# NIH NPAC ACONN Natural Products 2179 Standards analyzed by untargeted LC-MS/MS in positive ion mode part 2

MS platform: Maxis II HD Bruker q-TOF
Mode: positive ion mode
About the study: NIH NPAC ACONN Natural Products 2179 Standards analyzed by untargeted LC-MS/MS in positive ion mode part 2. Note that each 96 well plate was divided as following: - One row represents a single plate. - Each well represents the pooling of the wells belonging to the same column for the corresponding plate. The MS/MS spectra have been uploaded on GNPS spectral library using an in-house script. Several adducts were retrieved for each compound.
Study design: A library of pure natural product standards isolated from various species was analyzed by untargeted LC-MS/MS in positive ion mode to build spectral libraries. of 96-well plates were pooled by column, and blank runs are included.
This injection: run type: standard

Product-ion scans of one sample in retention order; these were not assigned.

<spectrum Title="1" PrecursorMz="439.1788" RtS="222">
<MZ>95.013 99.048 129.071 142.079 143.085 152.067 155.085 157.104 167.087 168.094 169.100 178.081 183.117 184.117 193.050 196.091 211.112 229.121</MZ>
<i>40.4 7.8 23.7 11.5 63.4 8.1 30.8 40.6 15.5 33.4 19.2 10.2 100.0 14.6 24.1 13.4 49.0 31.0</i>
</spectrum>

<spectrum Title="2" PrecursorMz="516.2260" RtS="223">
<MZ>95.012 129.072 142.080 143.085 153.071 155.057 155.086 157.102 168.095 169.098 173.136 181.101 183.118 193.051 193.103 201.130 211.112 229.122</MZ>
<i>60.7 14.9 16.5 18.6 10.1 9.3 42.3 23.7 18.8 20.1 6.7 12.9 100.0 17.3 29.5 10.1 34.0 32.3</i>
</spectrum>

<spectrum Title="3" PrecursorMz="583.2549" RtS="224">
<MZ>121.026 139.036 163.043 165.053 183.117 225.092 237.074 238.077 263.090 295.116 296.113 465.189 466.194 523.185 523.236 524.230 567.681 583.256</MZ>
<i>7.6 7.9 4.4 7.8 12.9 6.7 46.5 5.0 13.7 61.2 5.5 50.0 13.7 10.0 29.8 11.1 4.4 100.0</i>
</spectrum>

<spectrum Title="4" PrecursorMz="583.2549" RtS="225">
<MZ>139.038 143.092 155.088 157.101 165.051 183.118 212.116 237.074 238.085 295.115 296.125 463.220 465.192 466.175 491.215 523.231 524.236 583.256</MZ>
<i>8.5 5.2 9.1 7.8 7.0 6.5 5.2 32.2 5.3 37.4 9.0 5.9 31.4 5.7 5.9 27.9 6.6 100.0</i>
</spectrum>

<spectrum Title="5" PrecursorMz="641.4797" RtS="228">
<MZ>93.070 95.085 107.086 109.102 119.085 121.101 123.118 133.101 135.118 147.118 149.133 161.134 163.150 203.180 209.156 235.170 303.232 305.247</MZ>
<i>15.5 32.1 34.9 37.2 16.8 49.8 16.5 16.4 34.5 24.2 25.4 22.8 50.0 16.0 14.4 16.6 100.0 61.7</i>
</spectrum>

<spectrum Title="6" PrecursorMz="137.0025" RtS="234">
<MZ>77.986 78.012 78.994 86.002 86.026 86.993 95.008 95.998 97.004 100.970 100.995 103.993 104.015 107.000 108.997 118.002 118.990 125.013</MZ>
<i>17.7 10.7 11.8 37.2 14.0 66.1 100.0 64.0 16.6 8.4 11.0 9.1 64.0 5.6 7.2 7.7 7.4 6.0</i>
</spectrum>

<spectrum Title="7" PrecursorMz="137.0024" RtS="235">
<MZ>74.974 77.000 77.986 78.970 78.992 86.003 86.992 87.928 88.000 95.009 95.999 99.005 99.903 100.994 104.015 116.006 120.968 127.942</MZ>
<i>5.4 9.4 33.3 3.8 5.6 38.8 100.0 4.7 9.6 84.1 53.5 6.9 6.1 5.6 79.3 40.1 6.2 10.1</i>
</spectrum>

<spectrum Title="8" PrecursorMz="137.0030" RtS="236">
<MZ>76.999 77.988 78.041 86.002 86.992 87.989 90.002 92.074 94.948 95.010 96.000 101.994 104.016 116.007 118.945 118.994</MZ>
<i>3.3 21.3 6.3 21.2 93.4 10.4 4.0 4.0 6.3 100.0 60.6 4.0 51.3 10.8 3.4 4.9</i>
</spectrum>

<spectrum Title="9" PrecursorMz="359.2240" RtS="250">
<MZ>107.055 115.053 123.078 131.049 133.068 135.034 135.110 145.060 145.098 147.081 159.080 161.034 161.057 183.083 270.888 271.168 323.203 341.207</MZ>
<i>14.3 12.2 14.2 39.2 53.4 15.4 16.8 20.1 14.1 23.9 12.1 12.9 26.8 35.9 11.2 100.0 26.6 38.1</i>
</spectrum>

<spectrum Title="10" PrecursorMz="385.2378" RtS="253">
<MZ>84.056 137.009 140.068 142.127 187.120 232.087 248.965 288.219 311.122 367.223 385.239</MZ>
<i>7.1 9.1 12.8 9.9 8.4 9.9 6.1 12.8 9.2 20.8 100.0</i>
</spectrum>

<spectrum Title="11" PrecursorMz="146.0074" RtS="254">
<MZ>77.987 78.012 85.941 86.004 86.116 86.992 88.968 90.949 92.962 93.956 95.009 95.997 104.015 120.928 125.011 129.978</MZ>
<i>17.0 19.9 5.3 9.8 11.7 45.8 6.1 14.7 14.4 13.5 100.0 45.4 27.4 18.4 16.2 16.8</i>
</spectrum>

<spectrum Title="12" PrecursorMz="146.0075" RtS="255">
<MZ>71.918 77.984 86.001 86.984 93.989 95.995 98.949 104.014 108.958 125.011 132.949 133.963 136.958</MZ>
<i>25.5 100.0 28.5 33.1 32.9 42.5 16.4 12.1 14.2 36.6 26.3 16.4 20.7</i>
</spectrum>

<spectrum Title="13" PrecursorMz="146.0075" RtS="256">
<MZ>77.986 86.004 86.993 95.009 95.998 104.016 116.006 132.924 133.944 134.925 137.946</MZ>
<i>41.2 18.8 20.5 100.0 64.0 89.6 35.2 27.3 17.8 16.7 11.7</i>
</spectrum>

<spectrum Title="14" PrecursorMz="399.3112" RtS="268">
<MZ>121.983 129.965 130.999 210.984 217.000 217.104 241.084 243.813 283.280 296.294 298.878 337.173 357.036 393.150 399.309</MZ>
<i>0.7 1.2 0.8 0.8 0.7 2.4 1.1 0.6 0.7 0.9 1.1 1.9 0.8 0.8 100.0</i>
</spectrum>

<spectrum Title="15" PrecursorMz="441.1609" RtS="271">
<MZ>134.997 140.984 152.987 153.018 153.991 155.005 166.998 169.017 182.994 183.030 191.010 201.008 205.021 219.028 247.032 261.043 329.091 397.163</MZ>
<i>28.6 45.1 25.4 29.3 40.6 28.6 54.5 39.9 49.5 38.7 54.2 75.7 28.5 33.1 50.1 44.0 29.9 100.0</i>
</spectrum>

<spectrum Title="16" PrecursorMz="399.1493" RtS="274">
<MZ>131.001 140.984 153.992 155.000 167.001 169.019 179.012 181.016 223.028 230.980 233.015 235.029 238.984 253.000 273.079 317.069 351.131 353.141</MZ>
<i>29.7 91.7 47.4 60.0 43.1 57.0 30.8 29.8 30.6 59.7 32.4 34.6 29.4 100.0 31.4 30.9 29.3 60.2</i>
</spectrum>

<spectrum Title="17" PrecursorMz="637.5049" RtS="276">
<MZ>81.070 95.086 109.101 185.064 191.090 195.047 203.090 211.043 445.312 457.354 459.331 473.348 487.353 515.395 529.407 555.425 619.490 637.503</MZ>
<i>11.8 24.5 16.9 16.9 9.1 32.6 9.3 12.9 14.0 10.2 35.1 28.1 15.7 16.9 11.3 10.4 15.4 100.0</i>
</spectrum>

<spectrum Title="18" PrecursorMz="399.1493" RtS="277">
<MZ>116.984 131.001 140.984 153.992 155.000 166.999 169.015 178.999 181.015 191.012 209.012 229.000 230.978 237.004 245.006 253.001 259.019 353.142</MZ>
<i>39.1 37.3 59.2 64.5 100.0 40.8 51.7 29.5 33.3 42.3 30.2 30.2 59.8 34.6 29.8 59.5 30.5 47.8</i>
</spectrum>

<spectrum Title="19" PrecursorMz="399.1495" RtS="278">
<MZ>140.986 143.002 153.995 155.001 157.004 167.001 169.061 179.002 181.016 205.016 207.029 217.014 221.009 229.008 230.980 244.998 252.998 257.012</MZ>
<i>48.2 79.4 35.6 100.0 28.0 41.9 26.4 33.7 33.3 38.6 31.2 36.1 35.5 29.4 53.9 39.5 45.3 29.3</i>
</spectrum>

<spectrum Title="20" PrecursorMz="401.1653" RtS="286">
<MZ>116.983 131.000 140.985 153.021 153.994 155.001 157.015 165.026 167.000 167.036 169.016 183.034 217.013 219.035 238.984 355.157 383.150 401.162</MZ>
<i>32.9 49.9 100.0 30.7 40.3 59.3 27.8 29.0 46.5 34.6 35.4 47.1 28.3 31.8 28.2 71.5 95.6 58.2</i>
</spectrum>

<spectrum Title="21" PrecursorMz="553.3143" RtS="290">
<MZ>79.020 91.056 149.096 167.088 175.016 251.048 252.053 307.108 308.109 363.120 363.172 364.179 384.199 404.844 419.233 420.237 475.299 476.305</MZ>
<i>7.5 2.5 3.8 3.3 5.5 87.9 13.8 47.8 10.7 5.6 100.0 22.0 3.0 3.2 57.5 10.6 24.0 12.9</i>
</spectrum>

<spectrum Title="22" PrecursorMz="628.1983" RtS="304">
<MZ>73.046 91.057 167.058 223.064 225.044 226.045 283.033 285.010 297.083 299.062 300.062 355.071 356.074 359.028 371.102 372.101 373.091 429.091</MZ>
<i>19.6 31.9 24.6 47.6 100.0 19.1 12.5 36.3 13.4 87.6 25.9 84.4 26.7 23.6 37.8 12.0 13.9 12.7</i>
</spectrum>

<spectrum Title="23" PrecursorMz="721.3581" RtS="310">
<MZ>82.036 145.066 147.042 153.053 343.232 403.246 561.281 587.283 588.277 620.621 719.445 721.359</MZ>
<i>0.6 0.6 0.6 0.5 0.6 0.7 0.8 1.7 0.6 0.5 0.6 100.0</i>
</spectrum>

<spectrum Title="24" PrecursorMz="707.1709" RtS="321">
<MZ>91.057 190.906 225.046 226.044 227.043 285.013 300.061 301.075 355.067 356.071 357.064 358.073 361.014 362.026 363.024 373.099 431.076 707.170</MZ>
<i>0.9 0.8 1.1 1.9 2.7 1.1 0.9 1.3 0.9 1.0 1.0 1.1 0.7 1.3 0.7 1.3 0.8 100.0</i>
</spectrum>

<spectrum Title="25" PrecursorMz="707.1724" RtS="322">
<MZ>73.045 109.107 149.041 167.054 226.045 227.029 287.009 299.068 300.060 301.061 302.055 358.071 362.026 371.165 381.295 552.238 603.711 707.172</MZ>
<i>1.0 0.8 1.0 0.9 1.6 1.0 1.1 1.0 1.9 0.9 0.9 1.3 0.8 1.9 0.8 1.1 0.8 100.0</i>
</spectrum>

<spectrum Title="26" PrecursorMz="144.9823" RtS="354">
<MZ>80.931 90.935 92.939 98.950 103.958 118.943 118.968 121.945 121.967 131.962 132.946</MZ>
<i>9.6 4.8 7.0 2.8 3.3 5.4 11.1 2.1 100.0 16.8 3.8</i>
</spectrum>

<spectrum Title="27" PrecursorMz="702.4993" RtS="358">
<MZ>73.046 85.096 128.069 131.087 132.090 199.119 203.112 282.316 283.321 284.332 297.079 298.311 300.332 371.164 380.351 398.361 660.484 702.497</MZ>
<i>1.9 2.8 2.5 2.0 1.8 2.9 1.9 80.9 12.6 5.4 3.0 3.1 1.9 3.4 8.5 3.5 2.9 100.0</i>
</spectrum>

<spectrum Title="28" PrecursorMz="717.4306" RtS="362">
<MZ>107.086 151.112 163.000 193.158 228.151 229.158 246.156 441.221 497.192 497.279 498.282 717.427</MZ>
<i>3.2 10.7 2.1 13.7 2.7 2.5 2.0 10.9 2.0 100.0 15.1 39.6</i>
</spectrum>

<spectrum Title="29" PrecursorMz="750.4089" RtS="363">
<MZ>317.043 331.148 333.067 387.207 489.174 653.323 693.350 694.355 695.346 709.384 710.388 711.381 712.384</MZ>
<i>2.2 3.3 4.3 2.8 3.1 2.5 13.2 5.3 4.6 100.0 33.6 27.8 5.3</i>
</spectrum>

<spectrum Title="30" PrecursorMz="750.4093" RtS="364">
<MZ>147.118 331.145 333.064 387.212 471.154 487.185 677.322 693.352 694.357 695.355 709.385 710.389 711.384 712.388</MZ>
<i>3.9 3.4 3.1 3.9 3.1 2.5 2.1 15.9 8.5 4.4 100.0 39.0 35.9 2.9</i>
</spectrum>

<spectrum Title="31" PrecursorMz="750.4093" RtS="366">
<MZ>147.116 331.147 333.065 387.209 471.153 487.181 653.329 693.349 694.358 695.347 696.353 709.385 710.386 711.388 712.386</MZ>
<i>2.2 3.1 2.6 4.5 2.0 3.0 2.3 14.0 4.6 5.9 2.0 100.0 34.8 32.6 4.1</i>
</spectrum>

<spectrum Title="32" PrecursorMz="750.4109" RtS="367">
<MZ>331.148 333.068 387.208 487.184 653.321 693.353 694.355 695.350 709.384 710.386 711.384 712.389</MZ>
<i>2.9 3.0 3.1 2.5 2.1 13.3 4.7 4.7 100.0 34.8 29.2 4.3</i>
</spectrum>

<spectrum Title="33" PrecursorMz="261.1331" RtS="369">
<MZ>79.022 110.066 116.975 131.046 133.955 146.062 151.988 154.949 155.959 170.997 180.994 190.988 192.853 194.011 205.116 210.882 234.186 261.132</MZ>
<i>3.6 6.0 12.3 3.6 3.6 4.5 4.3 4.0 3.2 22.7 10.1 3.7 4.9 10.8 3.5 4.4 3.8 100.0</i>
</spectrum>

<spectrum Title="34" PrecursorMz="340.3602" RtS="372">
<MZ>70.059 84.080 85.085 95.085 105.067 140.969 156.972 162.969 176.107 178.906 193.907 196.173 212.061 295.189 297.215 315.150 338.822 340.357</MZ>
<i>2.9 3.5 2.5 3.9 3.4 1.5 4.4 3.7 2.6 3.4 3.5 4.7 1.9 2.0 2.6 2.5 3.1 100.0</i>
</spectrum>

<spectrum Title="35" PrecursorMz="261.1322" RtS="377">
<MZ>81.037 92.950 102.910 116.986 121.069 123.115 133.064 136.086 145.071 164.971 170.995 172.999 184.936 189.102 215.891 228.890 231.048 261.130</MZ>
<i>4.1 14.9 3.4 2.8 3.7 3.4 6.9 4.3 4.0 3.8 8.4 3.1 3.4 2.9 2.9 6.5 3.9 100.0</i>
</spectrum>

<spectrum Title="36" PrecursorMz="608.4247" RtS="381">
<MZ>111.116 154.991 158.989 161.020 181.961 275.931 302.995 311.312 369.026 371.988 380.967 403.217 410.421 425.160 529.199 547.512 547.977 608.423</MZ>
<i>1.4 1.4 1.5 1.5 2.8 1.7 1.4 1.2 1.4 1.3 1.4 2.2 1.3 1.7 1.4 1.4 1.8 100.0</i>
</spectrum>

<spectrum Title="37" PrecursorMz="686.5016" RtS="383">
<MZ>128.072 143.087 155.087 157.103 163.000 168.092 183.117 211.112 229.120 230.128 282.314 283.321 380.356 381.356 398.360 626.485 627.484 686.508</MZ>
<i>96.5 19.4 13.5 26.4 14.9 23.8 98.6 42.1 24.0 13.1 91.4 13.0 100.0 12.3 89.9 45.7 10.6 48.9</i>
</spectrum>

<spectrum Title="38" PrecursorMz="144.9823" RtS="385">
<MZ>100.946 108.947 121.966 123.969 131.962</MZ>
<i>4.8 3.1 100.0 2.8 37.2</i>
</spectrum>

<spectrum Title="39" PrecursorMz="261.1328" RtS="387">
<MZ>90.976 105.073 107.046 109.029 120.044 128.063 140.950 142.951 146.079 157.970 169.924 170.997 189.002 194.012 211.134 233.896 246.901 261.132</MZ>
<i>6.2 5.1 4.9 4.8 4.4 4.3 4.6 6.3 5.1 4.3 8.2 19.4 11.9 9.2 4.7 7.2 7.3 100.0</i>
</spectrum>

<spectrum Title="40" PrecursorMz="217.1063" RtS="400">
<MZ>80.944 90.979 94.897 112.914 121.970 133.076 141.917 149.084 153.936 173.129 217.109</MZ>
<i>9.8 16.6 8.4 5.0 10.7 8.9 10.5 7.5 6.8 7.2 100.0</i>
</spectrum>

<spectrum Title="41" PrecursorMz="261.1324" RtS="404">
<MZ>92.948 103.053 119.053 120.928 133.064 156.964 161.094 170.973 170.995 189.013 204.013 206.115 214.980 215.005 219.125 232.961 233.901 261.130</MZ>
<i>6.2 4.3 3.9 5.2 7.5 4.0 5.2 5.2 25.3 10.4 4.9 4.2 4.7 4.7 4.4 4.6 6.7 100.0</i>
</spectrum>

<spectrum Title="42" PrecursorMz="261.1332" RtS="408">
<MZ>79.024 92.949 94.926 102.944 105.027 105.072 116.973 117.057 123.093 139.980 142.084 145.060 152.978 158.854 171.000 182.942 217.792 261.131</MZ>
<i>4.9 8.5 5.8 5.0 5.2 6.7 10.9 4.1 4.4 5.2 5.7 3.9 5.6 7.2 12.2 3.9 7.6 100.0</i>
</spectrum>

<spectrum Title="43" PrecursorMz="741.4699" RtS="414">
<MZ>251.047 307.108 327.077 383.140 384.143 439.203 440.207 495.266 496.272 497.270 551.331 552.335 607.394 608.398 663.457 664.462 665.465 685.438</MZ>
<i>6.8 3.9 12.8 31.2 8.1 53.6 11.2 87.8 28.0 3.4 41.7 16.7 64.4 21.9 100.0 31.9 5.4 7.3</i>
</spectrum>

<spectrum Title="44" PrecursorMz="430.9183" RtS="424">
<MZ>80.947 90.977 99.042 109.052 116.980 135.084 158.965 162.994 193.050 226.952 247.981 248.984 279.946 295.099 296.098 342.134 365.092 366.965</MZ>
<i>7.6 87.5 8.1 4.8 9.4 6.3 56.2 4.6 9.7 100.0 6.4 5.9 6.1 10.8 5.7 4.3 5.9 7.0</i>
</spectrum>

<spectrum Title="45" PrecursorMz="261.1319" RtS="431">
<MZ>95.049 120.925 123.044 128.062 132.971 134.940 161.096 164.941 170.998 184.047 192.878 203.134 215.888 227.143 230.878 245.154 251.905 261.131</MZ>
<i>5.7 4.3 5.6 4.3 7.1 5.7 8.7 4.4 20.2 5.9 4.2 5.7 6.4 5.4 7.5 4.1 5.9 100.0</i>
</spectrum>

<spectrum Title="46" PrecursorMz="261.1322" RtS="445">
<MZ>81.071 92.948 102.108 105.072 121.072 132.986 133.069 146.094 148.048 152.986 154.950 156.926 170.996 199.036 199.088 228.895 243.880 261.132</MZ>
<i>6.1 9.5 5.7 12.9 9.5 5.5 9.5 4.8 5.0 4.4 4.7 3.9 16.4 4.3 5.2 4.2 3.9 100.0</i>
</spectrum>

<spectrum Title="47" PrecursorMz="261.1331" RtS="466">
<MZ>103.053 105.070 107.047 119.088 121.064 123.046 124.139 131.049 132.060 135.064 144.088 145.065 160.818 172.976 243.090 244.026 245.137 261.132</MZ>
<i>9.6 8.9 3.9 5.0 2.9 5.7 2.9 4.7 8.2 3.4 3.6 2.7 4.1 3.9 3.8 3.1 2.8 100.0</i>
</spectrum>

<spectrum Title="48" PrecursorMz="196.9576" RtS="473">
<MZ>72.937 79.020 86.942 89.940 116.950 120.937 121.967 127.971 129.991 132.972 134.955 141.953 150.952 152.967 155.949 168.967 173.957 179.974</MZ>
<i>16.3 12.9 9.8 11.5 10.2 12.8 14.4 11.1 16.6 15.4 100.0 10.9 10.2 82.4 9.4 18.0 11.1 13.7</i>
</spectrum>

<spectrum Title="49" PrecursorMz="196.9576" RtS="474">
<MZ>79.021 97.011 102.931 103.900 104.954 114.941 131.005 134.958 135.006 136.935 145.985 150.953 152.967 155.952 155.985 174.983 178.074 180.986</MZ>
<i>18.3 24.3 12.4 8.9 10.9 12.1 14.3 100.0 11.6 10.1 8.9 13.0 84.9 22.5 21.9 12.4 11.1 10.2</i>
</spectrum>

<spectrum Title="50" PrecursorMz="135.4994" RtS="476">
<MZ>71.930 72.935 73.926 76.995 77.987 79.021 86.003 86.992 87.932 90.948 95.010 95.999 100.941 104.015 105.941 108.960 117.114 126.972</MZ>
<i>15.6 20.9 10.8 11.9 13.6 18.3 25.6 49.2 10.0 59.4 98.7 85.8 26.1 100.0 9.8 40.8 12.1 11.0</i>
</spectrum>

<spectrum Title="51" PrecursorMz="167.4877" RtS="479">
<MZ>72.937 79.019 90.947 100.001 102.000 108.016 108.960 109.007 111.003 116.912 123.994 134.920 134.957 138.952 150.953 152.931 152.967 155.956</MZ>
<i>16.6 17.1 28.3 19.7 14.4 24.0 10.7 23.0 12.1 20.6 21.9 30.2 100.0 11.2 17.7 22.9 60.0 11.4</i>
</spectrum>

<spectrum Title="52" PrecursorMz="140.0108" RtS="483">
<MZ>74.975 79.020 80.992 87.992 88.994 89.995 90.979 96.973 97.008 99.003 110.010 117.014 119.015 120.026 121.994 124.965 124.998 125.972</MZ>
<i>6.7 11.0 17.7 10.4 16.6 7.7 6.6 8.7 100.0 100.0 15.0 14.3 18.8 6.9 6.2 32.5 11.8 10.2</i>
</spectrum>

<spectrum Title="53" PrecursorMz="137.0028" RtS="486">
<MZ>77.988 78.995 81.024 83.925 86.003 86.992 88.937 89.081 90.947 95.009 95.999 97.004 100.938 104.015 105.011 111.005 116.005 125.012</MZ>
<i>15.5 3.5 2.8 2.7 19.8 76.6 2.3 3.7 2.8 100.0 71.7 3.8 3.3 42.2 2.4 2.3 10.3 11.7</i>
</spectrum>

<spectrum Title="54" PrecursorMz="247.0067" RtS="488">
<MZ>79.021 90.902 99.003 125.002 125.972 140.996 143.012 143.984 153.894 159.008 161.992 168.916 168.993 171.905 186.929 187.003 189.913 204.939</MZ>
<i>5.4 12.2 5.1 13.6 5.2 22.0 44.2 50.5 14.4 100.0 6.4 15.2 31.2 24.3 39.2 84.5 7.3 5.7</i>
</spectrum>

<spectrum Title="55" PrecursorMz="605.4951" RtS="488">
<MZ>137.924 150.952 152.948 155.935 170.958 171.961 173.948 188.969 247.933 256.964 527.474 536.493 545.488 545.994 546.483 565.963 566.486 575.488</MZ>
<i>12.4 9.0 58.7 15.0 100.0 6.8 8.6 11.2 7.0 7.9 6.8 9.9 87.1 18.2 12.2 11.9 6.6 23.3</i>
</spectrum>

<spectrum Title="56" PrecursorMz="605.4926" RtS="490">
<MZ>137.924 152.947 155.935 168.963 170.959 173.945 188.969 245.938 247.933 250.911 341.938 489.475 545.488 545.990 546.484 566.486 575.489 576.489</MZ>
<i>9.3 48.0 20.6 8.7 100.0 9.3 23.9 5.4 8.4 7.5 6.4 5.4 87.0 15.2 10.7 13.4 17.3 6.3</i>
</spectrum>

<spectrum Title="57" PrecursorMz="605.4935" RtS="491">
<MZ>137.923 152.948 155.935 168.964 170.958 173.947 188.969 247.930 256.971 489.480 536.482 545.488 545.990 546.487 565.959 566.492 575.487 575.986</MZ>
<i>5.3 51.2 13.6 6.1 100.0 8.6 16.9 12.8 5.6 10.5 4.9 60.5 15.7 8.5 8.0 7.8 14.4 6.6</i>
</spectrum>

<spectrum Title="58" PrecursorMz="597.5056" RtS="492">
<MZ>154.986 158.984 247.935 320.916 442.492 451.457 451.491 498.507 507.497 519.492 528.495 528.733 529.001 529.496 537.993 545.491 565.963 566.943</MZ>
<i>12.2 4.9 7.0 4.9 6.6 4.8 6.6 7.6 11.4 23.6 100.0 6.9 23.8 11.9 5.8 11.6 4.8 5.5</i>
</spectrum>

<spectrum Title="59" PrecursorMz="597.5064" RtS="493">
<MZ>136.976 154.984 247.933 404.483 424.481 442.484 451.484 498.496 507.495 508.022 519.493 528.494 528.995 529.492 537.494 538.004 545.491 565.967</MZ>
<i>9.4 6.0 6.8 5.1 5.4 8.1 7.6 10.5 6.5 4.7 24.2 100.0 23.7 14.3 7.1 7.5 7.8 12.5</i>
</spectrum>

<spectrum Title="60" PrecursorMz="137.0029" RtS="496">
<MZ>76.996 77.988 79.992 86.002 86.992 87.905 87.999 95.009 95.998 97.005 98.010 99.005 102.952 104.015 108.008 108.022 116.005 125.011</MZ>
<i>7.3 16.1 4.5 24.9 63.5 4.4 9.5 91.7 100.0 15.6 6.2 5.4 3.4 40.6 3.6 4.6 20.6 12.2</i>
</spectrum>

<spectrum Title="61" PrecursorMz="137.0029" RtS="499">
<MZ>75.941 76.999 77.988 78.005 79.021 86.003 86.993 87.997 88.968 95.009 95.999 97.003 99.004 99.989 104.015 116.007 117.003 125.013</MZ>
<i>8.2 11.7 29.4 20.2 8.1 37.5 74.8 23.5 9.2 70.9 100.0 8.2 7.9 13.8 77.3 21.4 24.4 18.4</i>
</spectrum>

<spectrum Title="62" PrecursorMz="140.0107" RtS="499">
<MZ>78.996 79.017 80.992 97.009 97.992 98.010 99.004 101.995 102.984 104.954 106.955 110.013 116.965 117.017 118.843 123.978 124.964 125.972</MZ>
<i>74.8 9.7 19.6 100.0 12.8 11.3 63.7 10.7 19.8 13.1 13.8 16.6 12.6 20.6 11.1 8.8 15.8 11.2</i>
</spectrum>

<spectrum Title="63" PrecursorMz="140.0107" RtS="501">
<MZ>76.967 76.990 78.998 80.992 90.987 96.971 97.006 99.003 105.010 115.020 118.996 119.017 122.957 122.983 124.966 132.004 133.023 137.987</MZ>
<i>11.7 9.7 59.7 28.1 11.0 8.0 100.0 61.0 9.8 17.4 7.4 8.5 12.3 25.5 51.1 13.2 9.3 10.1</i>
</spectrum>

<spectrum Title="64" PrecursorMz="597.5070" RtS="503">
<MZ>95.013 125.010 136.976 154.987 170.963 173.001 339.939 451.483 453.954 498.492 508.001 519.492 528.419 528.498 528.719 529.002 545.955 565.961</MZ>
<i>4.9 8.0 10.8 9.1 7.7 7.6 6.0 7.4 4.3 5.6 4.5 17.2 4.3 100.0 4.9 16.5 8.6 12.0</i>
</spectrum>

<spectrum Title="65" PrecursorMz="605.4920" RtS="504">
<MZ>137.924 150.956 152.948 155.935 170.958 171.958 172.956 188.966 245.937 527.481 536.497 545.488 545.992 546.485 565.961 566.485 575.492 575.984</MZ>
<i>5.3 4.4 39.8 13.0 100.0 4.8 7.7 20.1 4.4 6.1 6.0 77.3 34.7 15.3 10.5 10.5 14.9 7.3</i>
</spectrum>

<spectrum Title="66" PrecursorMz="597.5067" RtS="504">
<MZ>136.975 152.949 154.986 170.957 172.996 247.933 431.947 433.950 451.496 498.490 507.501 508.004 519.497 520.501 528.497 529.000 537.504 565.966</MZ>
<i>10.7 5.9 9.3 6.4 5.5 7.5 5.3 4.5 10.1 13.5 5.4 4.2 13.7 4.9 100.0 21.4 12.9 5.1</i>
</spectrum>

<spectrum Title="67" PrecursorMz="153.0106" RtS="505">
<MZ>72.935 78.997 79.018 88.994 90.948 97.008 99.010 101.014 104.997 109.012 118.015 122.969 123.010 135.929 139.000 140.979 141.017 141.984</MZ>
<i>18.2 43.6 13.7 6.6 13.1 100.0 6.6 26.5 14.0 18.7 13.2 8.0 18.8 11.5 9.4 14.8 14.5 8.8</i>
</spectrum>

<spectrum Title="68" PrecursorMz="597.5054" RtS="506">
<MZ>136.978 154.982 170.955 353.003 395.484 404.491 442.989 451.497 460.486 519.494 519.989 528.497 528.995 537.503 545.465 545.956 565.970 566.968</MZ>
<i>12.0 17.1 12.2 5.9 15.9 6.7 6.3 13.2 7.6 36.2 10.8 100.0 30.1 8.2 7.1 10.1 6.6 9.4</i>
</spectrum>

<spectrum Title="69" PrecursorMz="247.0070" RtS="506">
<MZ>125.002 125.972 126.925 140.998 143.014 143.983 153.894 159.008 160.011 167.000 168.917 168.993 171.906 171.978 185.007 186.927 187.002 189.916</MZ>
<i>20.1 7.1 6.5 19.9 47.7 16.2 14.1 100.0 4.1 4.1 18.5 48.6 14.7 5.1 4.4 36.3 73.5 8.9</i>
</spectrum>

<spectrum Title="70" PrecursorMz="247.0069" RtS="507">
<MZ>90.903 99.003 125.002 126.925 136.919 140.996 143.013 143.985 153.902 153.966 159.007 168.919 168.993 171.906 172.907 185.008 186.929 187.001</MZ>
<i>7.2 9.2 40.6 6.7 7.5 33.7 50.9 32.1 10.3 8.1 100.0 13.0 26.2 39.7 7.5 7.6 52.9 97.1</i>
</spectrum>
